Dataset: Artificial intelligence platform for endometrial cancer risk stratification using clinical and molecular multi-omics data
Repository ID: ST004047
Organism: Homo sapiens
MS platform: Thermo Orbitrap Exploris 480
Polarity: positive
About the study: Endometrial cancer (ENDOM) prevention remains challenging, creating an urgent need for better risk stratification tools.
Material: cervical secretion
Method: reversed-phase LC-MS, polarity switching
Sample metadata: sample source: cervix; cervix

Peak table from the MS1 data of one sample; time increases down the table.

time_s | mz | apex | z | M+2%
75 | 333.086 | 3.5e5 | - | -
75 | 711.041 | 3.4e5 | - | -
75 | 657.123 | 2.4e6 | 1 | -
75 | 318.068 | 1.9e6 | 2 | -
75 | 673.089 | 1.0e6 | 1 | -
75 | 667.078 | 8.3e5 | 1 | 21
75 | 275.567 | 7.0e5 | - | -
75 | 701.085 | 5.9e5 | 1 | -
75 | 231.084 | 3.5e5 | - | -
76 | 484.116 | 2.1e6 | 1 | 10
76 | 88.023 | 1.3e6 | - | -
76 | 130.050 | 1.1e6 | - | -
76 | 334.043 | 1.0e6 | 1 | -
76 | 666.070 | 5.0e5 | - | -
77 | 120.081 | 2.6e6 | - | -
77 | 326.057 | 2.6e6 | 2 | -
77 | 70.013 | 2.2e6 | - | -
77 | 651.107 | 1.9e6 | 1 | 14
77 | 308.081 | 1.4e6 | 2 | -
77 | 80.050 | 1.3e6 | - | -
77 | 679.105 | 1.1e6 | 1 | -
77 | 689.059 | 6.0e5 | 1 | 27
77 | 538.127 | 5.6e5 | 1 | -
77 | 184.046 | 5.5e5 | - | -
77 | 717.053 | 4.2e5 | - | -
77 | 319.066 | 4.1e5 | 2 | -
77 | 104.992 | 2.6e6 | - | -
77 | 137.046 | 2.1e6 | - | -
77 | 255.091 | 1.4e6 | 1 | -
77 | 337.041 | 4.1e5 | - | -
78 | 159.028 | 8.4e5 | - | -
78 | 329.007 | 3.5e5 | - | -
79 | 166.086 | 2.4e6 | 1 | -
79 | 70.013 | 2.2e6 | - | -
79 | 88.023 | 1.2e6 | - | -
79 | 188.068 | 3.5e5 | - | -
80 | 165.051 | 6.9e5 | - | -
80 | 210.050 | 4.9e5 | - | -
81 | 104.992 | 2.7e6 | - | -
81 | 125.025 | 3.5e5 | - | -
81 | 247.004 | 9.4e5 | - | -
82 | 82.537 | 1.8e6 | - | -
82 | 143.035 | 1.0e6 | - | -
85 | 124.024 | 2.8e6 | - | -
87 | 405.010 | 3.7e5 | - | -
87 | 153.041 | 3.4e5 | - | -
88 | 71.029 | 2.8e6 | - | -
88 | 426.991 | 8.8e5 | - | -
88 | 155.082 | 3.8e5 | - | -
88 | 392.034 | 3.7e5 | - | -
88 | 186.034 | 3.6e5 | - | -
89 | 370.052 | 1.4e6 | 1 | -
89 | 88.023 | 1.3e6 | - | -
89 | 630.071 | 5.3e5 | 1 | -
89 | 128.071 | 4.0e5 | - | -
90 | 70.013 | 2.7e6 | - | -
90 | 104.992 | 2.5e6 | - | -
90 | 113.964 | 1.5e6 | - | -
91 | 124.024 | 2.6e6 | - | -
91 | 113.035 | 6.6e5 | - | -
91 | 267.059 | 4.6e5 | - | -
91 | 652.053 | 4.0e5 | - | -
92 | 229.155 | 1.4e6 | 1 | -
92 | 88.023 | 1.1e6 | - | -
92 | 172.977 | 6.3e5 | - | -
93 | 70.013 | 2.3e6 | - | -
93 | 214.988 | 5.2e5 | - | -
95 | 664.116 | 3.9e6 | 1 | -
95 | 542.068 | 1.8e6 | 1 | -
95 | 332.562 | 1.6e6 | 2 | -
95 | 524.058 | 1.1e6 | - | -
95 | 87.064 | 1.1e6 | - | -
95 | 428.037 | 9.6e5 | - | -
95 | 221.092 | 6.3e5 | - | -
95 | 766.148 | 5.7e5 | 1 | -
95 | 262.165 | 5.7e5 | - | -
95 | 118.086 | 4.3e5 | - | -
95 | 241.155 | 4.2e6 | 1 | -
95 | 291.070 | 4.2e6 | - | -
95 | 137.046 | 3.9e6 | 1 | -
95 | 138.091 | 1.8e6 | - | -
95 | 118.123 | 1.6e6 | - | -
95 | 307.044 | 1.4e6 | - | -
95 | 102.091 | 1.1e6 | - | -
95 | 86.097 | 1.1e6 | - | -
95 | 146.154 | 8.2e5 | - | -
95 | 181.095 | 7.6e5 | - | -
95 | 153.066 | 7.4e5 | - | -
95 | 203.082 | 6.5e5 | - | -
95 | 151.096 | 6.3e5 | - | -
95 | 166.072 | 5.8e5 | - | -
95 | 233.158 | 5.3e5 | - | -
95 | 686.098 | 5.1e5 | - | -
95 | 89.060 | 5.0e5 | - | -
95 | 564.052 | 4.9e5 | - | -
95 | 98.060 | 4.9e5 | - | -
95 | 233.150 | 4.9e5 | - | -
95 | 158.154 | 4.9e5 | - | -
95 | 326.255 | 4.8e5 | - | -
95 | 784.158 | 4.8e5 | - | -
95 | 263.137 | 4.4e5 | - | -
95 | 225.160 | 4.4e5 | - | -
95 | 154.120 | 4.0e5 | - | -
95 | 322.089 | 3.6e5 | - | -
97 | 367.150 | 1.2e6 | 1 | -
97 | 152.057 | 1.0e6 | - | -
97 | 306.081 | 9.6e5 | - | -
97 | 247.129 | 3.7e5 | - | -
97 | 232.155 | 4.0e6 | - | -
97 | 322.055 | 3.6e5 | - | -
98 | 104.992 | 2.3e6 | - | -
98 | 124.024 | 2.2e6 | - | -
98 | 104.107 | 1.7e6 | - | -
99 | 119.019 | 1.9e6 | - | -
99 | 192.066 | 1.1e6 | 1 | -
99 | 94.065 | 3.8e5 | - | -
99 | 322.990 | 3.6e5 | - | -
99 | 209.092 | 1.1e6 | - | -
99 | 231.074 | 6.0e5 | - | -
100 | 84.044 | 7.4e5 | - | -
101 | 124.024 | 1.8e6 | - | -
101 | 70.013 | 1.5e6 | - | -
101 | 79.054 | 3.6e5 | - | -
102 | 188.068 | 1.9e6 | 1 | -
102 | 210.050 | 1.8e6 | 1 | -
102 | 264.055 | 1.2e6 | 1 | -
102 | 103.054 | 1.0e6 | - | -
102 | 286.036 | 6.1e5 | - | -
102 | 280.027 | 5.9e5 | - | -
102 | 248.077 | 5.3e5 | - | -
102 | 179.076 | 5.2e5 | - | -
102 | 149.060 | 4.0e5 | - | -
103 | 400.201 | 4.4e5 | 2 | -
104 | 119.019 | 2.1e6 | - | -
104 | 88.023 | 8.1e5 | - | -
105 | 81.070 | 1.1e6 | - | -
105 | 162.066 | 3.9e5 | - | -
106 | 104.992 | 2.3e6 | - | -
107 | 101.008 | 1.5e6 | - | -
107 | 161.029 | 1.2e6 | - | -
107 | 121.016 | 3.5e5 | - | -
107 | 258.998 | 7.0e5 | - | -
107 | 143.055 | 4.6e5 | - | -
107 | 203.113 | 4.2e5 | - | -
108 | 274.976 | 6.8e5 | - | -
109 | 338.968 | 5.6e5 | - | -
110 | 104.992 | 2.6e6 | 1 | -
110 | 163.063 | 5.3e5 | - | -
111 | 695.991 | 5.4e5 | 1 | -
113 | 161.066 | 3.2e6 | - | -
113 | 113.964 | 1.4e6 | - | -
113 | 277.008 | 5.1e5 | - | -
113 | 203.076 | 3.9e5 | - | -
114 | 119.019 | 2.0e6 | - | -
114 | 164.921 | 6.4e5 | - | -
115 | 163.018 | 8.6e5 | - | -
117 | 100.076 | 1.9e6 | 1 | -
120 | 72.937 | 1.0e6 | - | -
120 | 88.023 | 7.1e5 | - | -
121 | 90.948 | 9.5e5 | - | -
122 | 104.992 | 2.5e6 | - | -
123 | 70.013 | 1.5e6 | - | -
125 | 168.102 | 4.3e5 | - | -
126 | 81.070 | 1.2e6 | - | -
126 | 104.992 | 2.7e6 | - | -
126 | 88.023 | 7.6e5 | - | -
127 | 70.013 | 1.5e6 | - | -
127 | 300.946 | 3.9e5 | - | -
127 | 919.856 | 3.5e5 | 1 | -
128 | 859.842 | 6.5e5 | 1 | -
128 | 439.426 | 5.9e5 | - | -
128 | 803.876 | 4.9e5 | 1 | -
128 | 91.321 | 4.3e5 | - | -
129 | 843.869 | 3.7e6 | 1 | 5
129 | 119.019 | 1.8e6 | - | -
130 | 88.023 | 8.4e5 | - | -
130 | 234.055 | 4.1e5 | - | -
131 | 80.050 | 1.0e6 | - | -
132 | 116.986 | 3.8e6 | - | -
132 | 124.024 | 1.7e6 | - | -
132 | 113.964 | 1.5e6 | - | -
132 | 114.066 | 1.1e6 | - | -
134 | 179.040 | 5.0e5 | - | -
135 | 113.964 | 1.5e6 | - | -
135 | 90.948 | 9.5e5 | - | -
136 | 72.937 | 1.1e6 | - | -
136 | 88.023 | 7.8e5 | - | -
138 | 119.019 | 1.8e6 | - | -
138 | 70.013 | 1.5e6 | - | -
140 | 104.992 | 2.6e6 | 1 | -
140 | 262.982 | 2.6e6 | - | -
140 | 102.128 | 1.0e6 | - | -
144 | 195.110 | 5.5e5 | - | -
146 | 208.133 | 2.6e6 | 1 | -
146 | 230.115 | 1.8e6 | 1 | -
146 | 88.023 | 8.3e5 | - | -
146 | 218.943 | 3.3e5 | - | -
149 | 182.079 | 7.5e5 | - | -
149 | 128.071 | 5.0e5 | - | -
150 | 104.992 | 2.7e6 | - | -
150 | 175.005 | 9.7e5 | - | -
152 | 158.996 | 8.4e5 | - | -
152 | 354.940 | 5.4e5 | - | -
152 | 256.965 | 5.0e5 | - | -
154 | 344.984 | 1.3e6 | - | -
156 | 102.968 | 3.4e5 | - | -
158 | 88.023 | 9.0e5 | - | -
158 | 84.081 | 6.4e5 | - | -
158 | 70.013 | 1.4e6 | - | -
158 | 193.016 | 7.8e5 | - | -
159 | 91.321 | 1.8e6 | - | -
159 | 299.062 | 9.9e5 | - | -
159 | 373.098 | 8.7e5 | - | -
159 | 73.065 | 4.5e5 | - | -
162 | 70.013 | 1.4e6 | - | -
162 | 290.948 | 1.2e6 | - | -
162 | 192.980 | 3.9e5 | - | -
163 | 132.958 | 4.2e6 | 1 | -
163 | 111.984 | 1.6e6 | - | -
163 | 306.920 | 4.3e5 | - | -
163 | 159.008 | 4.0e5 | - | -
164 | 79.018 | 3.4e6 | - | -
164 | 859.842 | 2.6e6 | - | -
164 | 439.426 | 7.6e5 | - | -
164 | 848.846 | 5.9e5 | - | -
164 | 875.806 | 5.4e5 | - | -
164 | 91.321 | 2.5e6 | - | -
164 | 803.876 | 2.0e6 | 1 | 5
164 | 113.964 | 1.8e6 | - | -
164 | 919.855 | 1.7e6 | 1 | -
164 | 88.023 | 1.2e6 | - | -
164 | 93.764 | 7.5e5 | - | -
164 | 821.989 | 4.7e5 | - | -
164 | 824.895 | 4.5e5 | - | -
164 | 841.362 | 4.1e5 | - | -
164 | 832.872 | 3.9e5 | 1 | -
165 | 177.007 | 1.2e6 | - | -
165 | 957.805 | 3.8e5 | - | -
166 | 840.860 | 1.0e6 | 1 | -
166 | 284.973 | 8.5e5 | - | -
166 | 860.845 | 5.5e5 | - | -
166 | 874.799 | 4.6e5 | - | -
166 | 448.978 | 3.5e5 | - | -
167 | 175.985 | 1.3e6 | - | -
167 | 903.877 | 1.2e6 | 1 | -
167 | 748.902 | 6.0e5 | 1 | -
167 | 91.433 | 5.9e5 | - | -
167 | 963.818 | 3.8e5 | - | -
168 | 79.018 | 3.2e6 | - | -
168 | 150.969 | 2.3e6 | - | -
168 | 134.996 | 6.2e5 | - | -
168 | 730.824 | 5.2e5 | - | -
168 | 925.869 | 4.7e5 | - | -
168 | 153.127 | 4.0e5 | - | -
169 | 935.827 | 5.3e5 | 1 | -
170 | 217.105 | 2.7e6 | 1 | -
170 | 104.992 | 2.7e6 | - | -
170 | 84.044 | 6.7e5 | - | -
170 | 195.123 | 6.5e5 | - | -
170 | 201.073 | 3.8e5 | - | -
170 | 136.940 | 6.3e5 | - | -
170 | 99.979 | 3.5e5 | - | -
172 | 371.101 | 4.5e6 | 1 | -
172 | 355.070 | 3.6e6 | 1 | 19
172 | 79.018 | 3.4e6 | - | -
172 | 223.064 | 2.0e6 | - | -
172 | 225.043 | 5.3e5 | - | -
172 | 360.957 | 5.1e5 | - | -
172 | 255.964 | 4.5e5 | - | -
172 | 227.022 | 3.4e5 | - | -
174 | 72.937 | 1.2e6 | - | -
174 | 278.954 | 1.1e6 | - | -
174 | 90.948 | 1.2e6 | - | -
174 | 297.083 | 3.7e5 | - | -
176 | 73.065 | 3.6e5 | - | -
179 | 104.992 | 2.6e6 | - | -
181 | 88.023 | 6.9e5 | - | -
182 | 113.964 | 1.6e6 | - | -
185 | 149.961 | 7.7e5 | - | -
185 | 272.937 | 5.1e5 | - | -
186 | 113.964 | 1.9e6 | - | -
186 | 317.938 | 4.9e5 | - | -
187 | 253.946 | 1.4e6 | - | -
188 | 70.958 | 5.3e5 | - | -
190 | 118.123 | 1.3e6 | - | -
190 | 79.018 | 3.2e6 | - | -
190 | 104.992 | 2.4e6 | - | -
191 | 195.110 | 1.5e6 | 1 | -
192 | 70.013 | 1.6e6 | - | -
192 | 118.123 | 1.6e6 | - | -
193 | 79.018 | 3.9e6 | - | -
193 | 290.086 | 3.4e6 | 1 | -
193 | 136.062 | 2.9e6 | 1 | -
193 | 70.958 | 5.4e5 | - | -
194 | 113.964 | 2.0e6 | - | -
194 | 124.024 | 1.3e6 | - | -
194 | 177.981 | 5.7e5 | - | -
195 | 111.984 | 2.0e6 | - | -
195 | 118.123 | 1.7e6 | - | -
195 | 191.972 | 1.7e6 | - | -
195 | 153.979 | 1.7e6 | 1 | -
195 | 295.957 | 7.1e5 | - | -
197 | 102.128 | 3.1e6 | - | -
197 | 88.023 | 9.9e5 | - | -
198 | 214.988 | 5.1e5 | - | -
198 | 118.123 | 2.4e6 | - | -
198 | 156.974 | 5.2e5 | - | -
199 | 79.018 | 3.9e6 | - | -
199 | 80.050 | 1.6e6 | - | -
199 | 215.024 | 7.1e5 | - | -
199 | 174.980 | 5.2e5 | - | -
200 | 113.964 | 2.4e6 | - | -
200 | 74.060 | 7.5e5 | - | -
200 | 346.009 | 3.5e5 | - | -
201 | 90.526 | 7.5e5 | - | -
202 | 70.013 | 2.2e6 | - | -
202 | 695.991 | 1.2e6 | 1 | -
202 | 200.001 | 4.0e5 | - | -
202 | 130.159 | 3.7e6 | 1 | -
202 | 118.123 | 3.0e6 | - | -
204 | 174.989 | 4.7e5 | - | -
204 | 104.992 | 2.1e6 | - | -
205 | 682.312 | 4.5e6 | 3 | -
205 | 512.738 | 1.6e6 | - | -
205 | 84.081 | 1.2e6 | - | -
205 | 88.112 | 1.0e6 | - | -
205 | 643.958 | 8.7e5 | 3 | -
205 | 155.003 | 8.5e5 | - | -
205 | 187.144 | 8.2e5 | - | -
205 | 689.639 | 7.6e5 | 3 | -
205 | 157.084 | 5.8e5 | - | -
205 | 113.964 | 2.4e6 | 1 | -
205 | 124.024 | 1.5e6 | - | -
205 | 87.004 | 1.0e6 | - | -
205 | 171.989 | 7.4e5 | - | -
206 | 142.086 | 4.3e5 | - | -
207 | 205.097 | 2.5e6 | 1 | -
207 | 843.869 | 1.8e6 | 1 | -
207 | 227.079 | 1.5e6 | 1 | -
207 | 822.890 | 1.5e6 | 1 | -
207 | 300.695 | 1.4e6 | 2 | -
207 | 146.060 | 1.2e6 | - | -
207 | 82.537 | 1.2e6 | - | -
207 | 416.262 | 1.1e6 | - | -
207 | 600.383 | 9.4e5 | 1 | -
207 | 249.061 | 6.8e5 | - | -
207 | 125.060 | 4.4e5 | - | -
207 | 225.121 | 3.7e5 | - | -
208 | 98.512 | 1.1e6 | - | -
208 | 691.644 | 4.4e5 | - | -
208 | 170.060 | 3.8e5 | - | -
208 | 516.235 | 3.7e5 | - | -
208 | 482.740 | 3.5e5 | - | -
208 | 131.974 | 5.6e5 | - | -
208 | 114.947 | 5.6e5 | - | -
208 | 687.643 | 5.5e5 | 3 | -
208 | 324.659 | 4.6e5 | 2 | -
208 | 391.227 | 4.6e5 | 3 | -
208 | 515.984 | 3.8e5 | 2 | -
209 | 207.110 | 2.1e6 | 1 | -
209 | 290.086 | 1.6e6 | - | -
209 | 185.128 | 1.4e6 | - | -
209 | 438.468 | 1.3e6 | - | -
209 | 583.954 | 1.3e6 | 3 | -
209 | 438.218 | 1.1e6 | 2 | -
209 | 895.924 | 1.0e6 | 1 | -
209 | 128.951 | 5.6e5 | - | -
209 | 586.337 | 5.2e5 | 2 | -
209 | 917.906 | 5.1e5 | - | -
209 | 126.091 | 3.8e5 | - | -
210 | 182.079 | 1.5e6 | - | -
210 | 275.111 | 5.2e5 | - | -
210 | 136.062 | 1.9e6 | - | -
210 | 86.060 | 1.6e6 | - | -
210 | 88.023 | 1.2e6 | - | -
210 | 90.526 | 1.0e6 | - | -
210 | 613.403 | 7.8e5 | 1 | -
210 | 168.099 | 7.7e5 | - | -
210 | 330.060 | 3.9e5 | - | -
211 | 440.748 | 8.6e5 | 2 | -
211 | 415.148 | 5.5e5 | 2 | -
211 | 441.722 | 5.3e5 | 2 | -
211 | 176.074 | 5.0e5 | - | -
212 | 588.961 | 6.2e5 | - | -
212 | 268.152 | 5.6e5 | - | -
212 | 198.056 | 5.4e5 | - | -
212 | 441.972 | 4.5e5 | - | -
212 | 588.626 | 3.6e5 | - | -
213 | 195.113 | 7.9e5 | - | -
213 | 710.980 | 3.8e5 | 3 | -
214 | 239.149 | 3.5e6 | 1 | -
214 | 277.105 | 5.8e5 | - | -
214 | 445.139 | 5.4e5 | - | -
214 | 363.070 | 4.5e5 | - | -
214 | 272.147 | 4.2e5 | - | -
214 | 133.086 | 4.0e5 | - | -
215 | 118.123 | 3.6e6 | - | -
215 | 86.097 | 7.8e5 | - | -
215 | 196.951 | 5.0e5 | - | -
215 | 306.102 | 5.1e5 | - | -
